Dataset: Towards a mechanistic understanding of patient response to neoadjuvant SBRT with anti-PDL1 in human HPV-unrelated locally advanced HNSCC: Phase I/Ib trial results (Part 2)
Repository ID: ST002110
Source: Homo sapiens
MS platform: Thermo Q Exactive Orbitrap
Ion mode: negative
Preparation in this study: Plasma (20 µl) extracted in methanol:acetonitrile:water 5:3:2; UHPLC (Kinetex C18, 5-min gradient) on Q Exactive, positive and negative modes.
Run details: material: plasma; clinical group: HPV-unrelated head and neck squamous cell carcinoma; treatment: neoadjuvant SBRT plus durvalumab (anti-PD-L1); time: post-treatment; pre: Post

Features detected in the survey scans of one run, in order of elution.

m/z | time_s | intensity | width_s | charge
198.074 | 53 | 1.3e5 | 3 | -
162.892 | 53 | 1.3e5 | 48 | -
135.893 | 53 | 6.5e4 | 9 | -
170.079 | 53 | 4.0e4 | 2 | -
238.067 | 53 | 3.0e4 | 2 | -
261.942 | 53 | 2.3e4 | 16 | -
156.942 | 53 | 1.7e4 | 10 | -
95.979 | 53 | 1.3e4 | 6 | -
138.909 | 53 | 1.2e4 | 6 | -
140.977 | 53 | 1.0e4 | 7 | -
224.930 | 53 | 1.0e4 | 6 | -
157.061 | 53 | 7.3e3 | 3 | -
136.890 | 53 | 2.0e5 | 9 | -
91.029 | 53 | 1.4e5 | 3 | -
161.893 | 53 | 5.1e4 | 48 | -
132.899 | 53 | 3.2e4 | 7 | -
188.905 | 53 | 3.2e4 | 10 | -
137.891 | 53 | 2.4e4 | 9 | -
159.065 | 53 | 1.8e4 | 4 | -
248.934 | 53 | 1.8e4 | 29 | -
156.920 | 53 | 1.7e4 | 7 | -
98.954 | 53 | 1.5e4 | 13 | -
173.056 | 53 | 9.1e3 | 4 | -
158.955 | 53 | 8.3e3 | 6 | -
138.018 | 53 | 7.3e3 | 4 | -
164.894 | 54 | 5.3e4 | 57 | -
104.034 | 54 | 1.8e4 | 11 | -
150.888 | 54 | 1.4e4 | 12 | -
116.958 | 54 | 1.3e4 | 6 | -
848.752 | 54 | 9.4e3 | 5 | -
472.886 | 54 | 1.5e4 | 6 | -
702.732 | 55 | 8.7e4 | 11 | -
826.772 | 55 | 2.9e4 | 11 | -
674.737 | 55 | 2.3e4 | 5 | -
724.713 | 55 | 1.4e4 | 6 | -
143.914 | 55 | 8.9e3 | 11 | -
118.931 | 55 | 8.7e3 | 5 | -
692.703 | 56 | 3.7e4 | 5 | -
656.726 | 56 | 2.9e4 | 6 | -
635.747 | 56 | 2.7e4 | 10 | -
732.722 | 56 | 2.1e4 | 10 | -
718.729 | 56 | 2.0e4 | 6 | -
740.708 | 56 | 1.2e4 | 7 | -
716.747 | 56 | 1.1e4 | 8 | -
184.863 | 56 | 1.0e4 | 10 | -
694.700 | 56 | 8.4e3 | 6 | -
119.060 | 56 | 8.2e3 | 6 | -
570.778 | 56 | 8.0e3 | 3 | -
762.690 | 56 | 6.8e3 | 2 | -
123.030 | 56 | 1.0e4 | 3 | -
80.024 | 56 | 8.0e3 | 5 | -
66.008 | 57 | 6.4e4 | 13 | -
121.998 | 57 | 1.9e4 | 8 | -
98.011 | 57 | 1.2e4 | 31 | -
189.006 | 57 | 1.2e4 | 11 | -
93.027 | 57 | 1.0e4 | 4 | -
157.061 | 57 | 9.3e3 | 5 | -
155.107 | 57 | 8.8e3 | 3 | -
252.947 | 57 | 8.0e3 | 3 | -
156.066 | 57 | 8.0e3 | 3 | -
115.990 | 57 | 7.7e3 | 7 | -
119.034 | 57 | 7.6e3 | 4 | -
634.744 | 57 | 2.1e5 | 10 | -
196.842 | 57 | 1.6e5 | 19 | -
186.113 | 57 | 1.3e5 | 8 | 1
160.892 | 57 | 1.0e5 | 48 | -
159.893 | 57 | 8.4e4 | 53 | -
144.998 | 57 | 6.0e4 | 8 | 1
356.099 | 57 | 5.0e4 | 4 | -
132.981 | 57 | 4.7e4 | 13 | -
174.991 | 57 | 4.3e4 | 14 | -
226.830 | 57 | 3.2e4 | 11 | -
102.987 | 57 | 3.1e4 | 7 | -
134.972 | 57 | 2.9e4 | 3 | -
299.802 | 57 | 2.4e4 | 50 | -
201.025 | 57 | 2.0e4 | 12 | -
117.003 | 57 | 1.9e4 | 5 | -
166.896 | 57 | 1.9e4 | 10 | -
289.937 | 57 | 1.7e4 | 30 | -
200.836 | 57 | 1.7e4 | 13 | -
240.981 | 57 | 1.6e4 | 12 | -
186.953 | 57 | 1.5e4 | 21 | -
76.968 | 57 | 1.4e4 | 11 | -
184.937 | 57 | 1.3e4 | 11 | -
258.994 | 57 | 1.2e4 | 16 | -
168.998 | 57 | 1.1e4 | 9 | -
280.976 | 57 | 1.1e4 | 5 | -
804.788 | 57 | 8.7e3 | 2 | -
90.970 | 58 | 7.9e4 | 7 | -
187.009 | 58 | 5.6e4 | 11 | -
246.977 | 58 | 1.9e4 | 6 | -
159.014 | 58 | 1.5e4 | 8 | -
203.947 | 58 | 1.4e4 | 21 | -
150.947 | 58 | 1.2e4 | 5 | -
91.930 | 58 | 1.1e4 | 6 | -
85.998 | 58 | 1.0e4 | 9 | -
764.733 | 58 | 1.0e4 | 9 | -
180.965 | 58 | 1.0e4 | 5 | -
108.936 | 59 | 1.4e4 | 6 | -
199.097 | 59 | 9.2e3 | 7 | -
83.995 | 59 | 8.2e3 | 5 | -
282.916 | 59 | 6.9e3 | 3 | -
109.003 | 59 | 3.0e4 | 9 | -
222.976 | 59 | 1.1e4 | 17 | -
144.019 | 59 | 1.1e4 | 4 | -
198.970 | 59 | 8.8e3 | 4 | -
90.008 | 59 | 8.9e4 | 5 | -
124.014 | 59 | 8.0e4 | 5 | -
93.008 | 59 | 6.5e4 | 50 | -
99.990 | 59 | 6.4e4 | 4 | -
80.000 | 59 | 6.1e4 | 2 | -
97.003 | 59 | 5.6e4 | 9 | -
120.019 | 59 | 4.7e4 | 11 | -
295.807 | 59 | 4.4e4 | 45 | -
118.003 | 59 | 3.4e4 | 3 | -
94.003 | 59 | 3.2e4 | 5 | -
136.014 | 59 | 2.6e4 | 5 | -
107.011 | 59 | 2.3e4 | 2 | -
117.020 | 59 | 1.7e4 | 2 | -
107.995 | 59 | 1.7e4 | 9 | -
82.016 | 59 | 1.5e4 | 10 | -
159.030 | 59 | 1.4e4 | 15 | -
132.019 | 59 | 1.4e4 | 32 | -
123.030 | 59 | 1.2e4 | 14 | -
121.003 | 59 | 1.1e4 | 8 | -
124.998 | 59 | 9.6e3 | 2 | -
133.014 | 59 | 9.3e3 | 4 | -
159.981 | 59 | 7.2e3 | 5 | -
253.809 | 60 | 1.3e5 | 46 | -
79.016 | 60 | 9.8e3 | 5 | -
120.953 | 60 | 8.2e3 | 6 | -
118.931 | 60 | 6.7e3 | 4 | -
130.982 | 60 | 9.4e4 | 7 | -
290.944 | 60 | 9.7e3 | 22 | -
144.055 | 60 | 9.1e3 | 8 | -
150.937 | 60 | 8.0e3 | 4 | -
91.029 | 61 | 1.2e5 | 5 | -
173.994 | 61 | 2.3e4 | 14 | -
718.698 | 61 | 1.9e4 | 5 | -
203.990 | 61 | 1.5e4 | 15 | -
170.056 | 61 | 1.3e4 | 3 | -
752.680 | 61 | 1.1e4 | 9 | -
147.066 | 61 | 1.0e4 | 24 | -
112.050 | 61 | 8.9e3 | 25 | -
724.775 | 61 | 8.6e3 | 4 | -
377.005 | 61 | 7.1e3 | 3 | -
778.718 | 61 | 1.2e4 | 9 | -
652.742 | 61 | 1.2e4 | 7 | -
139.014 | 61 | 1.1e4 | 11 | -
206.871 | 61 | 7.3e3 | 7 | -
93.027 | 62 | 9.1e3 | 2 | -
142.899 | 62 | 7.4e4 | 48 | -
100.932 | 62 | 5.1e4 | 10 | -
518.855 | 62 | 4.4e4 | 4 | -
131.070 | 62 | 3.2e4 | 11 | -
712.687 | 62 | 2.9e4 | 8 | -
462.842 | 62 | 2.6e4 | 10 | -
231.937 | 62 | 2.6e4 | 5 | -
415.829 | 62 | 2.2e4 | 4 | -
216.900 | 62 | 1.6e4 | 6 | -
346.953 | 62 | 1.5e4 | 4 | -
636.759 | 62 | 1.4e4 | 7 | -
650.737 | 62 | 1.4e4 | 4 | -
554.853 | 62 | 1.4e4 | 4 | -
210.900 | 62 | 1.3e4 | 7 | -
218.959 | 62 | 1.3e4 | 17 | -
349.916 | 62 | 1.1e4 | 3 | -
116.070 | 62 | 1.1e4 | 7 | -
703.735 | 62 | 1.0e4 | 10 | -
459.818 | 62 | 9.5e3 | 2 | -
128.045 | 62 | 9.0e3 | 2 | -
227.201 | 62 | 8.8e3 | 4 | -
842.736 | 62 | 8.1e3 | 5 | -
486.865 | 62 | 1.9e5 | 4 | 1
742.721 | 62 | 1.8e5 | 4 | 1
276.799 | 62 | 1.7e5 | 10 | -
612.762 | 62 | 1.7e5 | 4 | 1
586.783 | 62 | 1.6e5 | 4 | 1
696.715 | 62 | 1.5e5 | 4 | 1
400.865 | 62 | 1.4e5 | 4 | 1
670.721 | 62 | 1.2e5 | 10 | 1
502.861 | 62 | 1.0e5 | 4 | 1
710.737 | 62 | 9.3e4 | 5 | 1
474.865 | 62 | 8.3e4 | 4 | -
726.742 | 62 | 6.9e4 | 4 | 1
740.675 | 62 | 6.5e4 | 3 | -
756.736 | 62 | 5.6e4 | 4 | -
648.739 | 62 | 5.4e4 | 4 | -
456.855 | 62 | 4.7e4 | 4 | -
194.891 | 62 | 4.5e4 | 5 | -
650.710 | 62 | 4.3e4 | 8 | -
694.766 | 62 | 3.9e4 | 10 | -
730.698 | 62 | 3.7e4 | 4 | -
358.953 | 62 | 3.6e4 | 4 | -
764.701 | 62 | 3.2e4 | 5 | -
740.759 | 62 | 3.1e4 | 4 | -
748.736 | 62 | 2.8e4 | 4 | -
481.886 | 62 | 2.2e4 | 4 | -
131.035 | 62 | 2.1e4 | 8 | -
310.775 | 62 | 2.1e4 | 4 | -
810.708 | 62 | 2.1e4 | 5 | -
338.769 | 62 | 2.0e4 | 4 | -
668.720 | 62 | 1.8e4 | 8 | -
686.687 | 62 | 1.8e4 | 5 | -
314.963 | 62 | 1.7e4 | 4 | -
708.750 | 62 | 1.6e4 | 4 | -
760.692 | 62 | 1.5e4 | 4 | -
732.690 | 62 | 1.4e4 | 3 | -
328.943 | 62 | 1.3e4 | 7 | -
590.754 | 62 | 1.2e4 | 6 | -
145.014 | 62 | 1.2e4 | 5 | -
804.789 | 62 | 1.2e4 | 4 | -
374.948 | 62 | 1.1e4 | 2 | -
330.958 | 62 | 1.0e4 | 3 | -
169.910 | 62 | 9.7e3 | 3 | -
373.940 | 62 | 9.1e3 | 2 | -
758.692 | 63 | 1.7e4 | 4 | -
761.691 | 63 | 1.4e4 | 4 | -
190.975 | 63 | 1.2e4 | 15 | -
734.690 | 63 | 8.6e3 | 2 | -
207.926 | 63 | 1.5e4 | 55 | -
230.996 | 63 | 3.1e4 | 12 | -
147.963 | 63 | 1.8e4 | 23 | -
130.965 | 63 | 1.5e4 | 14 | -
80.024 | 63 | 1.2e4 | 7 | -
155.960 | 63 | 1.2e4 | 16 | -
313.826 | 63 | 1.1e4 | 28 | -
199.170 | 63 | 7.7e3 | 15 | -
354.083 | 64 | 3.5e4 | 4 | -
230.982 | 64 | 9.2e3 | 13 | -
302.952 | 65 | 1.1e4 | 13 | -
130.050 | 65 | 5.9e3 | 5 | -
118.965 | 65 | 1.9e5 | 17 | -
274.972 | 65 | 6.1e4 | 20 | -
214.948 | 65 | 5.3e4 | 10 | -
224.938 | 65 | 3.9e4 | 14 | -
178.942 | 65 | 3.7e4 | 11 | -
162.967 | 65 | 3.6e4 | 13 | -
276.919 | 65 | 3.3e4 | 10 | -
208.960 | 65 | 3.2e4 | 17 | -
318.929 | 65 | 3.0e4 | 10 | -
138.928 | 65 | 2.2e4 | 15 | -
228.964 | 65 | 2.2e4 | 13 | -
288.778 | 65 | 2.1e4 | 26 | -
288.936 | 65 | 1.9e4 | 10 | -
260.941 | 65 | 1.9e4 | 13 | -
134.972 | 65 | 1.6e4 | 7 | -
226.927 | 65 | 1.6e4 | 14 | -
180.939 | 65 | 1.5e4 | 11 | -
170.960 | 65 | 1.5e4 | 16 | -
108.936 | 65 | 1.5e4 | 6 | -
153.029 | 65 | 1.1e4 | 46 | -
212.932 | 65 | 1.1e4 | 6 | -
332.945 | 65 | 1.0e4 | 10 | -
280.920 | 65 | 1.0e4 | 7 | -
161.947 | 65 | 9.6e3 | 17 | -
207.931 | 65 | 9.2e3 | 3 | -
184.976 | 65 | 8.9e3 | 12 | -
94.040 | 65 | 8.8e3 | 7 | -
149.034 | 65 | 8.7e3 | 5 | -
232.914 | 65 | 8.6e3 | 11 | -
191.946 | 65 | 8.3e3 | 3 | -
171.955 | 65 | 8.2e3 | 38 | -
88.039 | 65 | 8.1e3 | 5 | -
162.030 | 65 | 8.1e3 | 6 | -
190.954 | 65 | 7.7e3 | 3 | -
232.997 | 65 | 7.7e3 | 7 | -
204.919 | 65 | 7.6e3 | 4 | -
145.941 | 65 | 7.5e3 | 13 | -
256.236 | 65 | 7.5e3 | 8 | -
270.960 | 65 | 7.2e3 | 12 | -
316.922 | 65 | 6.9e3 | 3 | -
190.987 | 65 | 6.3e3 | 4 | -
136.931 | 66 | 7.1e4 | 11 | -
256.959 | 66 | 3.6e4 | 12 | -
148.949 | 66 | 2.2e4 | 16 | -
226.965 | 66 | 1.8e4 | 18 | -
248.924 | 66 | 1.7e4 | 10 | -
176.952 | 66 | 1.6e4 | 9 | -
150.947 | 66 | 1.4e4 | 10 | -
131.983 | 66 | 1.4e4 | 17 | -
264.943 | 66 | 1.1e4 | 8 | -
161.011 | 66 | 1.0e4 | 8 | -
200.880 | 66 | 9.0e3 | 10 | -
172.940 | 66 | 7.7e3 | 8 | -
324.946 | 66 | 7.5e3 | 8 | -
248.909 | 66 | 7.5e3 | 4 | -
123.038 | 66 | 7.1e3 | 4 | -
232.946 | 66 | 6.6e3 | 2 | -
163.951 | 66 | 1.9e4 | 47 | -
207.941 | 66 | 1.4e4 | 40 | -
196.943 | 66 | 1.4e4 | 22 | -
290.935 | 66 | 1.3e4 | 13 | -
310.931 | 66 | 1.0e4 | 18 | -
108.019 | 67 | 8.3e4 | 51 | -
115.990 | 67 | 8.1e3 | 5 | -
142.995 | 67 | 7.4e3 | 8 | -
176.046 | 67 | 6.6e3 | 34 | -
118.013 | 68 | 5.8e3 | 6 | -
246.007 | 69 | 7.0e4 | 5 | -
240.910 | 69 | 1.8e4 | 26 | -
150.953 | 69 | 1.7e4 | 14 | -
129.018 | 69 | 1.4e4 | 22 | -
162.933 | 69 | 1.2e4 | 20 | -
189.931 | 69 | 9.1e3 | 36 | -
175.951 | 69 | 8.9e3 | 40 | -
92.928 | 69 | 8.3e3 | 6 | -
120.953 | 69 | 8.3e3 | 11 | -
166.899 | 69 | 8.0e3 | 36 | -
150.937 | 69 | 7.1e3 | 5 | -
172.976 | 69 | 5.9e3 | 5 | -
148.964 | 69 | 8.5e3 | 8 | -
259.013 | 70 | 6.2e3 | 10 | -
172.957 | 71 | 2.4e4 | 37 | -
114.018 | 71 | 5.5e4 | 54 | -
118.925 | 71 | 2.4e4 | 34 | -
160.938 | 71 | 2.1e4 | 32 | -
177.967 | 71 | 1.2e4 | 15 | -
154.897 | 71 | 1.2e4 | 9 | -
189.077 | 71 | 9.8e3 | 10 | -
208.939 | 71 | 8.7e3 | 8 | -
248.909 | 71 | 8.0e3 | 4 | -
141.066 | 71 | 8.0e3 | 7 | -
207.931 | 71 | 7.4e3 | 7 | -
104.011 | 71 | 7.3e3 | 7 | -
133.014 | 71 | 6.4e3 | 3 | -
210.958 | 71 | 6.0e3 | 2 | -
140.001 | 71 | 5.9e3 | 7 | -
203.936 | 71 | 5.7e3 | 4 | -
91.029 | 72 | 1.7e5 | 8 | -
136.890 | 72 | 1.5e5 | 35 | -
107.024 | 72 | 1.2e5 | 43 | -
84.008 | 72 | 9.2e4 | 52 | -
193.910 | 72 | 6.0e4 | 49 | -
135.893 | 72 | 5.8e4 | 35 | -
96.008 | 72 | 5.5e4 | 50 | -
140.985 | 72 | 5.3e4 | 14 | -
206.861 | 72 | 4.8e4 | 41 | -
99.924 | 72 | 4.6e4 | 9 | -
126.030 | 72 | 2.5e4 | 50 | -
155.045 | 72 | 2.4e4 | 52 | -
132.899 | 72 | 2.2e4 | 36 | -
150.888 | 72 | 1.9e4 | 4 | -
204.966 | 72 | 1.5e4 | 11 | -
99.007 | 72 | 1.5e4 | 17 | -
132.029 | 72 | 1.4e4 | 51 | -
85.998 | 72 | 1.1e4 | 10 | -
118.898 | 72 | 1.1e4 | 24 | -
194.923 | 72 | 1.0e4 | 40 | -
243.909 | 72 | 1.0e4 | 18 | -
114.029 | 72 | 9.3e3 | 19 | -
95.979 | 72 | 9.0e3 | 37 | -
154.927 | 72 | 8.5e3 | 9 | -
124.954 | 72 | 8.1e3 | 6 | -
282.916 | 72 | 7.8e3 | 11 | -
113.059 | 72 | 7.5e3 | 5 | -
272.083 | 72 | 7.4e3 | 2 | -
108.055 | 72 | 7.4e3 | 20 | -
241.084 | 72 | 7.1e3 | 7 | -
232.921 | 72 | 6.7e3 | 9 | -
238.954 | 72 | 6.5e3 | 10 | -
206.871 | 72 | 6.3e3 | 5 | -
144.040 | 72 | 5.7e3 | 3 | -
109.998 | 72 | 5.8e3 | 7 | -
196.854 | 72 | 5.0e3 | 4 | -
107.995 | 73 | 1.1e4 | 16 | -
240.870 | 73 | 7.9e3 | 7 | -
117.019 | 74 | 8.3e3 | 9 | -
166.025 | 74 | 4.5e3 | 3 | -
131.035 | 74 | 1.7e4 | 9 | -
121.998 | 74 | 1.5e4 | 19 | -
121.014 | 74 | 4.5e3 | 3 | -
91.029 | 75 | 1.2e5 | 2 | -
205.072 | 75 | 4.4e3 | 3 | -
165.041 | 75 | 6.8e3 | 20 | -
106.003 | 75 | 5.3e3 | 8 | -
294.030 | 76 | 1.2e4 | 16 | -
251.995 | 76 | 9.5e3 | 6 | -
197.042 | 76 | 7.5e3 | 10 | -
234.975 | 76 | 5.8e3 | 4 | -
221.946 | 76 | 5.8e3 | 6 | -
148.964 | 76 | 5.0e3 | 6 | -
151.025 | 76 | 5.9e3 | 4 | -
163.025 | 76 | 4.9e3 | 4 | -
139.014 | 77 | 1.0e4 | 39 | -
145.014 | 77 | 6.7e3 | 5 | -
126.055 | 77 | 5.5e3 | 12 | -
144.019 | 77 | 6.2e3 | 15 | -
143.034 | 77 | 4.2e3 | 3 | -
88.039 | 78 | 4.5e3 | 3 | -
90.932 | 79 | 2.9e4 | 40 | -
199.133 | 79 | 6.0e3 | 10 | -
94.970 | 79 | 6.0e3 | 5 | -
105.959 | 79 | 5.4e3 | 3 | -
241.084 | 79 | 7.1e3 | 3 | -
91.029 | 80 | 1.4e5 | 8 | -
88.987 | 80 | 6.1e4 | 40 | -
174.889 | 80 | 3.8e4 | 44 | -
180.066 | 80 | 9.5e3 | 17 | -
180.859 | 80 | 6.9e3 | 14 | -
